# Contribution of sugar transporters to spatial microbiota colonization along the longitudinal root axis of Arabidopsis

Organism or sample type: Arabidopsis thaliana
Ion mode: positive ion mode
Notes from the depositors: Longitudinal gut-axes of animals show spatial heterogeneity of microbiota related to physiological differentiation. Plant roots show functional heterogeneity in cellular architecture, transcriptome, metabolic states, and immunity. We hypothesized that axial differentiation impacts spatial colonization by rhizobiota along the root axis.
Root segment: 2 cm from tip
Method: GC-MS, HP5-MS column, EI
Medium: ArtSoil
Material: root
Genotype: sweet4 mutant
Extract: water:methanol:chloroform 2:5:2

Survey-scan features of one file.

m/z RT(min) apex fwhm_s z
341.0 8.92 2.3e3 1 1
156.1 8.93 3.3e3 2 -
160.0 8.93 2.1e3 2 -
141.1 8.93 2.3e3 2 -
85.1 8.94 9.6e3 2 -
84.1 8.94 4.0e3 2 -
155.1 8.94 2.3e3 1 -
117.0 9.00 6.5e3 4 -
112.0 9.00 2.7e3 1 -
256.0 9.00 2.3e3 1 1
86.0 9.02 9.4e3 2 -
100.0 9.02 5.9e3 2 -
276.1 9.02 5.9e3 1 1
250.1 9.02 2.7e3 2 1
177.0 9.02 1.8e3 2 -
246.1 9.02 1.6e3 1 -
249.1 9.03 7.8e3 2 -
101.0 9.03 2.3e3 2 -
133.0 9.03 1.3e4 2 -
173.0 9.03 1.1e4 1 -
116.0 9.03 7.0e3 1 -
72.1 9.03 7.0e3 2 -
218.1 9.03 5.0e3 1 -
61.0 9.03 3.8e3 2 -
262.1 9.03 2.8e3 1 -
115.0 9.03 2.8e3 2 -
143.0 9.03 2.2e3 2 -
163.0 9.03 1.8e3 2 -
150.9 9.03 1.6e3 2 -
219.0 9.03 1.6e3 1 -
203.0 9.03 1.6e3 1 -
129.0 9.04 1.1e4 2 -
128.0 9.04 1.7e3 3 -
145.0 9.04 2.2e3 2 -
183.0 9.04 3.6e3 1 -
111.0 9.04 1.6e3 2 -
68.0 9.04 1.6e3 2 -
156.1 9.04 3.7e3 2 -
109.0 9.04 1.6e3 2 -
217.0 9.05 2.0e3 2 -
98.0 9.08 2.3e3 2 -
325.0 9.09 7.2e3 2 1
431.1 9.09 5.2e3 2 1
116.1 9.11 3.5e3 2 -
240.0 9.11 2.0e3 1 -
155.1 9.13 3.3e3 2 -
85.1 9.14 1.6e4 2 -
84.1 9.14 5.3e3 2 -
99.1 9.14 4.7e3 2 -
83.1 9.14 2.6e3 2 -
113.1 9.14 7.0e3 2 1
70.1 9.14 5.1e3 2 -
203.0 9.14 2.1e3 1 -
112.1 9.14 2.0e3 2 -
185.0 9.14 1.9e3 2 -
254.0 9.14 3.5e3 1 -
169.1 9.14 2.5e3 2 -
111.0 9.14 1.6e3 2 -
180.0 9.16 2.3e3 2 -
129.0 9.19 2.0e3 3 -
98.0 9.20 1.6e3 2 -
221.0 9.22 2.2e3 2 -
182.9 9.22 2.2e3 1 -
85.1 9.24 5.3e3 3 -
71.1 9.24 7.1e3 3 -
129.0 9.26 2.3e3 2 -
227.1 9.27 1.1e4 1 1
100.0 9.27 4.3e3 2 -
186.0 9.27 2.7e3 1 1
202.0 9.27 2.6e3 1 -
200.0 9.27 1.6e3 1 -
178.9 9.27 1.5e3 1 -
156.0 9.27 1.6e3 1 -
189.0 9.28 1.4e4 1 1
292.1 9.28 1.1e4 1 1
205.0 9.28 4.9e3 1 1
102.0 9.28 4.0e3 2 -
307.0 9.28 1.8e3 2 -
103.0 9.29 7.7e3 2 -
118.0 9.29 1.8e3 4 -
117.0 9.29 6.8e3 2 -
101.0 9.29 4.7e3 2 -
119.0 9.29 2.2e3 3 -
116.0 9.29 4.4e3 2 -
89.0 9.30 1.6e3 3 -
222.0 9.30 2.0e3 2 -
340.9 9.30 1.8e3 1 1
184.0 9.32 1.1e4 2 1
86.0 9.32 2.7e3 2 -
174.0 9.32 2.5e3 2 -
285.1 9.33 4.1e3 2 1
255.0 9.35 2.6e3 2 -
99.0 9.35 2.4e3 2 -
113.0 9.35 2.3e3 2 -
241.0 9.35 4.4e3 2 1
256.1 9.35 2.1e3 2 -
143.0 9.37 4.0e3 2 1
103.0 9.42 5.1e3 2 -
191.0 9.42 1.7e3 2 -
266.9 9.45 4.7e3 2 -
